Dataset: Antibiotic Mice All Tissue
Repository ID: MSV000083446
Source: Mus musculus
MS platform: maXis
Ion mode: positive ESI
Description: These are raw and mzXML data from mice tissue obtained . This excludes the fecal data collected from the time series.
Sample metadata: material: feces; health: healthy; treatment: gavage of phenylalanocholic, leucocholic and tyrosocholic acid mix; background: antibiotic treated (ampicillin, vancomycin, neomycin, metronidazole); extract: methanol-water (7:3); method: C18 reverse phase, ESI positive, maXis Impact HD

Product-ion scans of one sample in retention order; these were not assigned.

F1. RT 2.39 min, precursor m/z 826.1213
peaks = [(159.086, 4), (168.063, 9), (188.034, 5), (188.068, 44), (204.090, 6), (205.096, 14), (274.095, 6), (622.031, 100), (623.033, 10)]

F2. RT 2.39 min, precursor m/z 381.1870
peaks = [(136.061, 33), (148.057, 9), (162.076, 66), (188.057, 45), (192.050, 54), (203.086, 8), (206.070, 17), (234.065, 36), (236.102, 6), (252.073, 100)]

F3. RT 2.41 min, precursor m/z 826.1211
peaks = [(138.053, 6), (146.060, 8), (188.072, 51), (189.073, 9), (205.095, 18), (622.029, 100), (623.033, 12)]

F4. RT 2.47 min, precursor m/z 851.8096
peaks = [(168.065, 26), (204.088, 56), (205.084, 13), (229.154, 74), (274.056, 16), (274.091, 100), (275.096, 13), (292.099, 58), (366.140, 45), (367.147, 13)]

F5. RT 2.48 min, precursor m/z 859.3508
peaks = [(163.060, 41), (168.064, 15), (173.092, 24), (204.086, 100), (274.138, 11), (325.111, 16), (366.140, 33), (528.195, 18), (704.346, 58), (705.362, 15)]

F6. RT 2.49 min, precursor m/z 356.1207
peaks = [(135.046, 8), (152.040, 5), (152.069, 11), (178.073, 100), (179.076, 6), (180.077, 5), (208.093, 7), (224.078, 18), (224.111, 6), (227.146, 5)]

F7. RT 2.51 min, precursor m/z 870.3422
peaks = [(163.060, 100), (173.090, 27), (204.087, 80), (325.113, 25), (366.140, 56), (509.153, 19), (532.258, 15), (704.349, 45), (705.352, 22), (726.338, 25)]

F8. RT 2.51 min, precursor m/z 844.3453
peaks = [(138.058, 10), (163.061, 30), (173.092, 22), (186.078, 12), (204.087, 100), (205.092, 17), (295.100, 13), (366.135, 28), (532.263, 11), (704.348, 31)]

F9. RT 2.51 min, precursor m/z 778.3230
peaks = [(126.056, 13), (138.054, 15), (163.059, 45), (168.062, 21), (173.093, 35), (204.085, 100), (274.140, 15), (366.141, 34), (501.263, 13), (704.345, 30)]

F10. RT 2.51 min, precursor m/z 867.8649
peaks = [(145.050, 21), (163.059, 73), (168.066, 25), (204.086, 100), (325.108, 30), (366.142, 55), (528.192, 35), (704.343, 30), (705.347, 24), (726.334, 21)]

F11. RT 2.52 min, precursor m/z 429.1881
peaks = [(97.029, 12), (102.055, 5), (120.079, 6), (136.062, 100), (137.063, 11), (144.065, 44), (145.067, 5), (148.042, 7), (249.123, 5), (314.081, 5)]

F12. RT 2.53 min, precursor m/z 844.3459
peaks = [(163.062, 55), (168.065, 17), (173.089, 17), (204.087, 100), (295.102, 17), (366.138, 36), (528.189, 18), (532.260, 20), (704.354, 54), (705.350, 15)]

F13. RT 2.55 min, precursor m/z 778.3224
peaks = [(145.050, 9), (163.059, 28), (168.066, 12), (173.093, 20), (204.086, 100), (274.140, 9), (366.138, 19), (532.267, 11), (704.342, 34), (705.348, 11)]

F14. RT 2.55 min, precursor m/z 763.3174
peaks = [(138.054, 10), (145.051, 12), (163.059, 26), (168.066, 12), (173.092, 27), (204.086, 100), (295.101, 11), (366.141, 21), (704.345, 25), (705.344, 10)]

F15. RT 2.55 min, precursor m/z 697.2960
peaks = [(126.055, 18), (127.037, 15), (168.064, 18), (173.093, 31), (186.077, 15), (204.086, 100), (274.137, 18), (316.075, 41), (366.140, 21), (532.266, 21)]

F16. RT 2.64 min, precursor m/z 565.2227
peaks = [(134.096, 100), (151.126, 7), (195.110, 13), (197.127, 27), (223.105, 11), (305.153, 10), (339.163, 8), (349.134, 15), (385.162, 21), (386.156, 7)]

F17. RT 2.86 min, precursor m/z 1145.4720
peaks = [(233.147, 21), (366.142, 8), (497.215, 8), (497.259, 100), (498.260, 17), (499.265, 7), (659.305, 10), (821.379, 17), (822.367, 10), (1145.481, 7)]

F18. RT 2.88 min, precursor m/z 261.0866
peaks = [(115.053, 22), (116.070, 6), (120.048, 5), (120.078, 8), (142.066, 34), (160.068, 5), (170.060, 100), (171.068, 7), (188.067, 13), (194.075, 5)]

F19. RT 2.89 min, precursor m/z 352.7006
peaks = [(114.092, 8), (130.086, 9), (136.060, 75), (146.060, 21), (159.112, 25), (175.116, 10), (177.051, 8), (202.110, 12), (220.120, 100), (276.164, 8)]

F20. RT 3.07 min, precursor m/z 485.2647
peaks = [(129.063, 6), (136.075, 6), (157.093, 10), (157.132, 13), (185.093, 12), (185.126, 23), (215.137, 100), (216.142, 7), (302.170, 7), (311.138, 6)]

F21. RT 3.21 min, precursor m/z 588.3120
peaks = [(110.071, 14), (124.039, 12), (166.057, 27), (195.111, 16), (213.124, 100), (214.121, 11), (268.081, 17), (279.147, 25), (310.177, 94), (311.179, 12)]

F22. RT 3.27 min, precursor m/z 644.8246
peaks = [(186.089, 16), (186.122, 12), (214.119, 100), (232.140, 20), (285.156, 18), (400.183, 13), (416.263, 13), (430.158, 15), (529.224, 36), (628.291, 12)]

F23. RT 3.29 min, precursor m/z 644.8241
peaks = [(186.088, 19), (186.123, 15), (197.090, 18), (214.119, 100), (232.139, 27), (285.154, 28), (383.156, 20), (400.175, 22), (512.204, 19), (529.224, 32)]

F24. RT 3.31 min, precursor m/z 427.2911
peaks = [(84.048, 9), (86.097, 9), (143.084, 8), (148.074, 8), (184.074, 100), (185.076, 16), (185.164, 9), (215.139, 33), (216.113, 11), (216.140, 12)]

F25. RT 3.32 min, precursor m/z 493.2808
peaks = [(112.111, 14), (120.058, 16), (155.119, 70), (229.201, 48), (251.065, 24), (265.085, 100), (266.089, 21), (464.259, 16), (466.273, 16), (493.284, 51)]

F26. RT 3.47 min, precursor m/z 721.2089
peaks = [(151.039, 12), (162.053, 73), (190.048, 85), (191.053, 18), (208.060, 100), (250.069, 13), (316.081, 24), (334.093, 34), (352.100, 14), (493.267, 14)]

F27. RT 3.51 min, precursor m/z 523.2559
peaks = [(145.031, 15), (151.036, 13), (177.053, 100), (213.124, 69), (229.094, 12), (267.114, 30), (303.144, 13), (366.152, 14), (446.259, 29), (520.238, 14)]

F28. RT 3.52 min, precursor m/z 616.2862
peaks = [(145.030, 22), (147.044, 5), (177.054, 100), (178.058, 10), (220.098, 7), (441.186, 5)]

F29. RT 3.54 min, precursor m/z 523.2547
peaks = [(147.045, 9), (162.055, 8), (177.053, 100), (178.058, 13), (201.127, 9), (213.121, 29), (248.159, 8), (265.148, 13), (267.114, 15), (446.261, 7)]

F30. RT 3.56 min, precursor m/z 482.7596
peaks = [(163.037, 13), (177.054, 72), (187.144, 100), (209.085, 21), (210.079, 15), (215.138, 68), (220.098, 35), (308.196, 32), (322.213, 33), (425.207, 16)]

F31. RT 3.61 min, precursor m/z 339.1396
peaks = [(86.099, 6), (116.074, 9), (145.028, 30), (177.054, 100), (178.055, 16), (303.099, 6)]

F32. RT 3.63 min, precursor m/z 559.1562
peaks = [(162.055, 100), (163.055, 9), (190.049, 21), (208.061, 12), (269.147, 5)]

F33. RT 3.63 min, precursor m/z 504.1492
peaks = [(120.081, 13), (132.063, 8), (136.060, 7), (150.095, 7), (162.054, 100), (163.058, 14), (190.052, 32), (208.060, 12), (245.149, 13), (251.138, 21)]

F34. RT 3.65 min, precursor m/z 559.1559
peaks = [(109.029, 5), (162.024, 6), (162.055, 100), (163.055, 7), (190.050, 45), (208.061, 15), (213.125, 5), (334.096, 5)]

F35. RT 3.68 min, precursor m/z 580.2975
peaks = [(120.082, 19), (176.091, 65), (187.070, 16), (263.136, 100), (264.142, 27), (289.174, 66), (290.179, 16), (317.170, 54), (421.242, 17), (462.230, 12)]

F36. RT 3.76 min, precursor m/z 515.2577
peaks = [(104.053, 19), (120.079, 26), (132.080, 10), (191.116, 10), (206.098, 28), (248.161, 17), (251.119, 100), (252.121, 14), (279.115, 28), (446.259, 43)]

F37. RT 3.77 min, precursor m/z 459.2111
peaks = [(145.027, 26), (146.030, 5), (149.058, 8), (163.077, 5), (177.054, 100), (178.057, 11), (265.153, 6)]

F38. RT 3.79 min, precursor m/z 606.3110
peaks = [(116.070, 62), (120.079, 28), (177.054, 100), (187.146, 28), (213.085, 54), (215.138, 49), (231.095, 26), (233.165, 28), (263.138, 38), (308.159, 29)]

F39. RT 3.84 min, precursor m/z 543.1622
peaks = [(146.060, 100), (147.045, 9), (147.064, 8), (162.054, 8), (174.053, 15), (175.053, 6), (190.050, 7), (191.074, 6), (192.065, 13), (211.144, 5)]

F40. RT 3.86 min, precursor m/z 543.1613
peaks = [(128.056, 8), (146.060, 100), (147.062, 13), (162.054, 18), (174.055, 32), (177.052, 11), (191.068, 8), (192.067, 31), (208.060, 5), (248.130, 5)]

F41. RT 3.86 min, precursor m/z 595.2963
peaks = [(116.070, 27), (120.079, 29), (183.117, 16), (221.124, 37), (249.121, 22), (251.132, 17), (263.138, 100), (269.149, 24), (279.132, 21), (297.142, 16)]

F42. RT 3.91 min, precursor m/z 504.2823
peaks = [(116.068, 13), (120.079, 14), (177.055, 13), (197.079, 17), (228.049, 100), (256.042, 35), (331.074, 18), (416.266, 23), (417.263, 11), (504.283, 12)]

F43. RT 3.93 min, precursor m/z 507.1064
peaks = [(110.072, 8), (136.074, 11), (175.118, 13), (177.053, 8), (215.136, 5), (228.046, 100), (229.048, 14), (256.040, 27), (331.075, 19), (380.163, 6)]

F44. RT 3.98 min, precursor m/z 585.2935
peaks = [(120.082, 9), (122.062, 10), (138.054, 13), (166.050, 100), (167.052, 11), (177.053, 7), (181.097, 12), (295.162, 24), (541.266, 8), (585.289, 15)]

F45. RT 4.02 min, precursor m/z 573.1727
peaks = [(116.070, 6), (134.060, 5), (162.055, 100), (163.057, 12), (175.037, 16), (177.052, 6), (190.051, 43), (207.064, 55), (208.059, 25), (222.073, 16)]

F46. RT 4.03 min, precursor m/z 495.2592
peaks = [(119.054, 13), (120.045, 17), (158.029, 11), (177.053, 14), (205.099, 15), (205.134, 100), (208.142, 12), (273.123, 10), (493.283, 16), (495.252, 12)]

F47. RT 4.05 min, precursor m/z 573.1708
peaks = [(116.074, 16), (162.054, 100), (163.063, 20), (175.034, 13), (177.056, 14), (190.049, 74), (207.064, 28), (208.063, 24), (222.075, 27), (262.073, 12)]

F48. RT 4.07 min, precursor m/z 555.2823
peaks = [(136.038, 100), (137.041, 22), (144.103, 9), (147.045, 5), (209.127, 5), (221.123, 13), (265.154, 23), (511.255, 8), (512.251, 8), (555.290, 12)]

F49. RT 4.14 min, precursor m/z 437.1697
peaks = [(147.042, 10), (177.054, 8), (320.058, 9), (323.084, 8), (335.057, 10), (349.070, 21), (366.094, 11), (378.098, 100), (379.103, 20), (420.137, 20)]

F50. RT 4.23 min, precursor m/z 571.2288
peaks = [(110.067, 7), (145.026, 12), (150.059, 10), (177.054, 100), (178.059, 15), (184.074, 39), (202.119, 8), (213.167, 7), (215.140, 8), (473.295, 13)]

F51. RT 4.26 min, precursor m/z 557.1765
peaks = [(136.039, 13), (146.060, 100), (147.064, 15), (162.056, 28), (174.055, 43), (192.063, 28), (192.099, 10), (222.071, 21), (337.248, 8), (554.251, 16)]

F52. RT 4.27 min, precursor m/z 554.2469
peaks = [(136.038, 10), (146.059, 100), (162.052, 27), (173.098, 8), (174.051, 28), (175.062, 8), (190.042, 9), (192.064, 17), (222.076, 19), (536.226, 15)]

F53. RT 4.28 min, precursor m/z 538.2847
peaks = [(148.005, 75), (163.085, 22), (181.097, 75), (182.100, 11), (248.175, 100), (249.180, 19), (276.167, 24), (277.178, 10), (395.249, 9), (502.255, 13)]

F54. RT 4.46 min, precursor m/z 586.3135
peaks = [(86.098, 16), (120.082, 21), (145.098, 16), (147.115, 12), (185.164, 100), (186.170, 13), (213.161, 45), (229.155, 14), (259.106, 15), (263.138, 17)]

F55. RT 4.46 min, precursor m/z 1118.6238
peaks = [(177.052, 7), (207.065, 10), (425.311, 10), (531.255, 100), (532.263, 26), (588.381, 9), (589.385, 7), (694.310, 9), (695.319, 6), (1118.630, 39)]

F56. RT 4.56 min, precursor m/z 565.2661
peaks = [(162.054, 24), (190.049, 20), (192.064, 14), (197.107, 34), (208.058, 20), (259.106, 39), (261.124, 100), (262.121, 12), (310.188, 18), (563.353, 12)]

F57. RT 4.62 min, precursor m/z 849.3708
peaks = [(147.044, 35), (177.054, 100), (323.090, 35), (324.100, 15), (411.191, 30), (439.186, 98), (440.186, 27), (585.225, 35), (615.236, 38), (616.239, 16)]

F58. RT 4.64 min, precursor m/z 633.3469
peaks = [(162.055, 13), (177.053, 32), (207.061, 13), (229.151, 17), (264.123, 100), (265.128, 17), (342.198, 12), (377.206, 63), (378.219, 15), (405.209, 11)]

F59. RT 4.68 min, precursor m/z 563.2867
peaks = [(116.074, 14), (117.077, 13), (120.082, 14), (145.028, 37), (147.041, 14), (177.054, 100), (181.129, 22), (225.162, 14), (253.155, 18), (263.135, 17)]

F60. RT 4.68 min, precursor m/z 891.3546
peaks = [(177.053, 100), (235.094, 13), (291.129, 89), (292.135, 22), (381.139, 12), (387.152, 13), (413.125, 11), (415.141, 15), (439.190, 20), (579.196, 20)]

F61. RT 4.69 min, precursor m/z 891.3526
peaks = [(177.054, 100), (181.049, 28), (207.060, 29), (208.064, 14), (291.135, 94), (382.140, 18), (387.143, 32), (415.134, 15), (439.184, 16), (579.178, 14)]

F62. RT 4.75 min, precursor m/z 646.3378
peaks = [(147.041, 25), (177.053, 100), (191.069, 22), (234.111, 33), (322.212, 63), (450.238, 21), (468.249, 42), (480.244, 24), (498.261, 51), (499.263, 27)]

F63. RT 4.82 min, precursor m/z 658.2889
peaks = [(126.022, 17), (151.074, 100), (175.076, 20), (177.052, 26), (191.106, 88), (193.159, 15), (205.123, 24), (332.188, 16), (357.239, 22), (482.256, 18)]

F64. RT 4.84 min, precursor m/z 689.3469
peaks = [(126.024, 40), (146.060, 69), (147.063, 17), (174.055, 45), (192.064, 100), (263.137, 17), (271.174, 13), (355.266, 16), (462.268, 18), (480.282, 37)]

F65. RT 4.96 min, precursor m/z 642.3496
peaks = [(121.105, 8), (148.046, 9), (177.052, 15), (305.209, 28), (306.209, 9), (323.224, 11), (407.242, 15), (466.317, 100), (467.320, 15), (642.349, 17)]

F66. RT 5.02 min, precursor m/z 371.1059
peaks = [(110.071, 5), (159.022, 5), (182.057, 10), (194.055, 5), (200.209, 5), (228.046, 100), (229.049, 22), (230.042, 9)]

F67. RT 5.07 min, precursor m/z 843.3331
peaks = [(177.055, 100), (178.064, 18), (207.064, 18), (248.125, 12), (262.087, 13), (263.137, 14), (291.132, 17), (335.094, 19), (353.107, 12), (367.115, 27)]

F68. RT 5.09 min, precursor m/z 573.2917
peaks = [(116.069, 15), (120.084, 7), (170.084, 24), (172.096, 9), (217.127, 9), (239.140, 8), (263.139, 18), (283.165, 100), (284.172, 19), (311.159, 9)]

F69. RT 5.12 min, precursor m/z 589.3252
peaks = [(116.071, 13), (163.110, 8), (176.110, 10), (220.096, 100), (221.097, 17), (222.060, 14), (229.155, 10), (295.163, 8), (361.173, 10), (416.355, 6)]

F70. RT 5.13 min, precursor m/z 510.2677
peaks = [(139.113, 12), (151.074, 86), (152.081, 34), (153.068, 18), (171.113, 10), (175.076, 13), (191.104, 37), (205.118, 11), (220.144, 100), (221.132, 16)]

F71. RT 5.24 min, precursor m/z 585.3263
peaks = [(132.087, 7), (147.043, 7), (160.084, 7), (184.075, 8), (216.100, 100), (217.107, 14), (327.113, 7), (329.185, 45), (329.221, 11), (330.188, 7)]

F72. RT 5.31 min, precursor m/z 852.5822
peaks = [(229.154, 5), (344.262, 7), (359.226, 6), (361.284, 36), (362.284, 6), (379.296, 100), (380.299, 20)]

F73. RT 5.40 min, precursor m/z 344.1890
peaks = [(79.052, 5), (93.072, 8), (95.085, 9), (105.067, 14), (139.022, 6), (212.150, 5), (222.191, 8), (238.153, 6), (239.146, 100), (240.145, 10)]

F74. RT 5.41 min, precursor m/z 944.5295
peaks = [(141.018, 23), (147.061, 18), (163.058, 18), (203.179, 21), (405.349, 18), (423.361, 100), (424.371, 30), (441.375, 100), (442.372, 34), (599.396, 26)]

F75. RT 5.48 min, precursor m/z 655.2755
peaks = [(141.052, 5), (151.076, 6), (157.051, 7), (187.068, 5), (243.208, 9), (250.182, 5), (461.268, 9), (462.274, 7), (521.376, 5), (655.281, 100)]

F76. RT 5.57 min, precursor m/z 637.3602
peaks = [(97.066, 17), (109.100, 18), (151.074, 100), (165.090, 23), (184.074, 14), (191.106, 67), (205.128, 21), (443.351, 16), (459.349, 14), (635.404, 23)]

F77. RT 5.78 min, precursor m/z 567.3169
peaks = [(116.070, 10), (151.075, 24), (191.103, 6), (198.091, 64), (199.094, 14), (226.086, 100), (227.087, 22), (311.171, 9), (339.169, 8)]

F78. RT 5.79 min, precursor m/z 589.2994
peaks = [(149.094, 9), (266.078, 10), (333.158, 40), (337.234, 12), (379.163, 21), (446.242, 35), (492.248, 25), (494.258, 13), (561.280, 11), (589.303, 100)]

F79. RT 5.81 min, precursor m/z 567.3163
peaks = [(116.069, 13), (151.077, 12), (198.091, 53), (199.095, 8), (226.084, 100), (227.086, 14), (229.154, 5), (283.176, 5), (311.174, 12), (339.171, 18)]

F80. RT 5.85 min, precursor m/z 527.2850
peaks = [(123.043, 100), (137.061, 7), (147.044, 42), (149.062, 7), (161.058, 7), (189.054, 12), (305.248, 12), (333.241, 84), (334.246, 23), (351.249, 9)]

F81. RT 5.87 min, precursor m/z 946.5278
peaks = [(229.155, 54), (263.136, 74), (315.167, 72), (428.250, 41), (462.233, 100), (569.331, 73), (570.336, 41), (577.297, 73), (716.399, 95), (831.452, 64)]

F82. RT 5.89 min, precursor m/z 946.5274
peaks = [(263.138, 100), (315.172, 74), (412.224, 43), (462.237, 69), (525.307, 38), (541.345, 41), (569.335, 83), (577.303, 77), (716.404, 44), (831.461, 37)]

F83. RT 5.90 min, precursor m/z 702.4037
peaks = [(229.154, 6), (287.177, 10), (333.181, 100), (334.183, 22), (474.261, 8)]

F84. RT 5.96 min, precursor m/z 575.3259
peaks = [(124.112, 10), (158.095, 11), (172.117, 13), (206.099, 13), (271.179, 100), (272.185, 25), (299.176, 31), (319.181, 21), (320.187, 12), (399.252, 23)]

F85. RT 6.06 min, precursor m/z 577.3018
peaks = [(151.076, 100), (152.077, 12), (175.075, 44), (177.090, 14), (191.107, 77), (192.109, 12), (205.123, 22), (217.087, 32), (247.092, 11), (291.088, 13)]

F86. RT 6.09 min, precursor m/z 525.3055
peaks = [(86.099, 5), (116.069, 11), (137.134, 5), (184.074, 100), (185.078, 15), (235.095, 8), (269.166, 19), (270.167, 6), (297.161, 11), (298.165, 5)]

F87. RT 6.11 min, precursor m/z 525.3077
peaks = [(86.098, 5), (116.072, 6), (149.135, 6), (171.108, 5), (184.076, 100), (185.078, 14), (228.117, 6), (269.164, 16), (297.159, 7), (352.318, 5)]

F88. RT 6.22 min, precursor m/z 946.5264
peaks = [(263.138, 99), (315.167, 58), (412.222, 57), (428.255, 59), (462.237, 93), (525.307, 48), (569.333, 80), (577.299, 100), (716.400, 79), (831.463, 66)]

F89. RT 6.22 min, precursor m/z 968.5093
peaks = [(133.062, 4), (217.095, 2), (297.109, 2), (313.270, 5), (393.264, 2), (549.278, 2), (569.261, 2), (924.478, 4), (965.501, 2), (968.509, 100)]

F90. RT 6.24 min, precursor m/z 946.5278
peaks = [(263.137, 100), (315.169, 58), (412.223, 48), (428.254, 45), (462.239, 86), (525.307, 55), (569.331, 81), (577.301, 94), (716.399, 67), (831.459, 83)]

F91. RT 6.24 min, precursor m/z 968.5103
peaks = [(219.177, 5), (313.264, 6), (374.273, 4), (409.272, 4), (445.245, 5), (480.129, 5), (549.262, 10), (924.482, 13), (925.494, 4), (968.510, 100)]

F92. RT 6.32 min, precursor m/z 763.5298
peaks = [(391.245, 10), (393.217, 8), (393.261, 100), (394.263, 18), (395.269, 7)]

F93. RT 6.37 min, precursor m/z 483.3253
peaks = [(104.106, 19), (124.997, 9), (184.072, 100), (185.072, 5), (308.292, 23), (309.294, 16)]

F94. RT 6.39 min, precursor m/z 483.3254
peaks = [(104.107, 38), (125.003, 6), (163.018, 4), (184.072, 100), (185.055, 5), (185.074, 8), (299.259, 5), (308.292, 56), (309.298, 27), (310.299, 6)]

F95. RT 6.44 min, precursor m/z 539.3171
peaks = [(104.107, 42), (146.982, 6), (483.248, 100), (484.249, 6)]

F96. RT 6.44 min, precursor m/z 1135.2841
peaks = [(520.340, 100), (521.349, 20), (542.320, 20), (543.326, 9)]

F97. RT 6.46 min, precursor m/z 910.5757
peaks = [(104.106, 19), (483.248, 16), (484.252, 5), (520.329, 4), (542.243, 6), (542.320, 100), (543.326, 31), (544.328, 4)]

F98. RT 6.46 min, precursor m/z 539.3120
peaks = [(104.107, 46), (146.981, 8), (483.246, 100)]

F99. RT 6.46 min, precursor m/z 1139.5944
peaks = [(184.073, 4), (520.339, 100), (521.339, 17), (522.340, 5), (542.318, 14), (543.317, 5)]

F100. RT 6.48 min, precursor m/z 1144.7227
peaks = [(184.070, 4), (520.337, 100), (521.284, 5), (521.343, 30), (522.349, 10), (542.320, 11), (543.336, 4)]
